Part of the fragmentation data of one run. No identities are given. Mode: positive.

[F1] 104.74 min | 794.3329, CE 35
419.0519   48%
450.3586   34%
608.9763   38%
631.1933   30%
674.4874   32%
679.4462   50%
687.5917   31%
727.6291   32%
730.6817   100%
744.5745   60%

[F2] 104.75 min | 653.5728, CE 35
218.9207   37%
342.1511   33%
383.2069   41%
384.1691   39%
406.3792   56%
534.1392   38%
591.4055   28%
623.2236   33%
636.3919   100%
637.5864   51%

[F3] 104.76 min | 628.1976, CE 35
293.2452   19%
369.3786   37%
375.1727   23%
506.7523   26%
542.3354   17%
564.4227   28%
596.2776   36%
597.2161   43%
609.2638   29%
611.2686   100%

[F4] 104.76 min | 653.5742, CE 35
219.2025   17%
241.2483   31%
327.0771   22%
355.4249   29%
371.4190   24%
383.4407   100%
384.2156   28%
636.6448   35%
637.4739   44%
638.8883   26%

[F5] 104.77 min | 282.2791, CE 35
109.0795   3%
134.9373   4%
142.0210   3%
148.9456   4%
150.9999   4%
177.1230   4%
184.1535   4%
191.2066   5%
247.2152   61%
265.2604   100%

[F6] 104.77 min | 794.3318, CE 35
521.1797   39%
535.5294   53%
536.7435   41%
645.4109   43%
727.7418   73%
744.3876   32%
757.7961   31%
758.6198   42%
762.9033   46%
775.3654   100%

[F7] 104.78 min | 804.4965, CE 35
313.0438   5%
373.2983   14%
417.3531   7%
555.5142   4%
681.3104   5%
683.1647   10%
699.1757   8%
743.2643   6%
785.8271   7%
787.2230   100%

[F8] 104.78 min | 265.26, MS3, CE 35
80.9941   4%
94.9730   4%
96.9225   3%
106.8371   3%
120.9770   5%
135.1462   5%
149.0455   8%
150.9588   5%
177.2143   3%
247.2640   100%

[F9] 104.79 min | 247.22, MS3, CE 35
95.1812   14%
106.9733   17%
120.9852   46%
135.1087   98%
136.9254   17%
149.0917   93%
163.1741   100%
165.1188   25%
177.1118   41%
191.1965   59%

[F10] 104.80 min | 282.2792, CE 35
149.1210   4%
163.1264   6%
170.1217   5%
177.1053   4%
191.1576   4%
198.2389   3%
212.2657   5%
226.2087   4%
247.2586   71%
265.1939   100%

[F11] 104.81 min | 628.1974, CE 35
373.2152   7%
374.1980   14%
375.3973   30%
447.1728   7%
507.0914   30%
523.1162   14%
564.4354   8%
596.5674   9%
610.8046   46%
611.4274   100%

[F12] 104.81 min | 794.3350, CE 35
562.3046   54%
607.5770   43%
613.0848   46%
659.3615   51%
681.7693   49%
726.6285   100%
728.4861   58%
735.4086   56%
743.8174   38%
775.4693   37%

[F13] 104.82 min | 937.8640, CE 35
401.4178   52%
414.8531   33%
431.4305   35%
433.3301   50%
540.7748   38%
631.1824   40%
782.8634   93%
804.4235   100%
879.8741   71%
919.6719   82%

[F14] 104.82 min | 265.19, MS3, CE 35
94.9348   6%
108.9959   4%
111.1024   3%
123.1476   3%
124.9138   5%
136.9424   9%
149.0835   6%
163.1794   7%
177.2628   3%
247.2667   100%

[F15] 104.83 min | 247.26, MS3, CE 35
106.9935   15%
108.9077   18%
123.2973   14%
135.0566   67%
137.0669   18%
149.0949   100%
163.1131   64%
177.0425   56%
191.2343   44%
205.2753   25%

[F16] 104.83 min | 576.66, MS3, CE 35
266.9296   5%
295.1820   5%
306.3790   5%
311.3951   6%
313.1812   12%
322.3187   27%
324.2716   32%
560.6122   100%
561.8256   10%
564.9357   20%

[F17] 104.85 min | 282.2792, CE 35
125.0113   3%
135.0718   4%
151.1228   3%
163.1450   5%
170.1554   3%
177.1921   6%
191.1413   4%
212.2441   4%
226.2054   4%
265.2113   100%

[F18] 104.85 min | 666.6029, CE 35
239.1396   22%
461.3981   25%
535.4700   32%
543.4564   21%
580.9828   37%
599.3618   36%
607.2264   33%
617.2740   74%
630.3297   21%
649.7059   100%

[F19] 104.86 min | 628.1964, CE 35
261.3096   5%
373.3239   6%
374.1293   8%
375.1949   10%
376.3285   6%
507.2558   15%
596.4062   21%
597.3777   8%
609.8290   8%
611.1863   100%

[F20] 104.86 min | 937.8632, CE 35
278.9994   43%
417.1141   69%
431.1805   46%
547.6947   28%
601.5920   37%
682.5478   37%
685.4093   100%
699.7036   40%
921.9923   29%
929.5440   28%

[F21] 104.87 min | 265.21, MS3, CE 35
95.0904   4%
97.1563   3%
109.0956   3%
136.9641   4%
148.9787   8%
151.1472   8%
162.9985   9%
177.1127   5%
191.2308   6%
247.2330   100%

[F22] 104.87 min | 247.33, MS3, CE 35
80.9989   13%
121.0783   38%
135.0320   66%
137.0811   16%
149.0695   86%
151.0527   24%
163.0596   100%
177.1482   59%
191.1591   47%
205.2202   28%

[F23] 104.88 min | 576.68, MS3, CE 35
150.2236   8%
246.8796   7%
264.3807   13%
295.2548   13%
322.4627   19%
323.2788   5%
324.3189   32%
558.4778   16%
560.6901   100%
561.7841   22%

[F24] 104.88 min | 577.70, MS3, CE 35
295.2406   24%
304.3858   32%
308.6443   8%
325.0953   83%
325.7237   29%
367.6241   24%
559.2731   20%
559.9044   11%
560.9125   88%
561.8632   100%

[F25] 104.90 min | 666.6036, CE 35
198.0981   22%
405.9800   17%
473.5453   17%
551.4751   18%
601.2911   36%
617.2621   99%
634.3986   37%
635.6589   37%
642.9155   39%
648.6025   100%

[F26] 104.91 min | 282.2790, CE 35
135.0851   4%
149.0226   4%
150.0787   4%
164.1428   3%
192.2298   4%
211.9586   4%
213.1806   4%
227.2338   4%
248.3148   90%
266.2624   100%

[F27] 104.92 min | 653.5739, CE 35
215.0314   26%
219.0605   12%
233.1753   20%
333.1255   26%
351.1445   20%
369.4349   17%
383.4169   100%
389.3215   13%
401.2466   33%
635.3984   36%

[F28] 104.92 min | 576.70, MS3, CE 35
264.3677   31%
296.3752   8%
306.2488   8%
307.3029   9%
322.3564   44%
324.3431   100%
325.4207   11%
478.4782   15%
560.6890   83%
561.5394   13%

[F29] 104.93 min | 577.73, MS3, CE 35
188.2316   38%
191.0876   24%
267.3957   12%
311.2890   12%
312.9826   13%
324.7418   79%
325.5159   23%
410.6962   15%
560.5105   85%
561.5893   100%

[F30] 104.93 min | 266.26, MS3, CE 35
75.7058   4%
110.7966   4%
123.9949   4%
125.1178   5%
149.9908   7%
152.2959   6%
177.1172   4%
178.1319   5%
192.0571   6%
248.2090   100%

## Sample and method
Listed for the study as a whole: food metagenome, blank sample
Acquired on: LTQ-FT (Thermo Fisher Scientific)
Run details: organism: food metagenome; food: Liquid milk
Study: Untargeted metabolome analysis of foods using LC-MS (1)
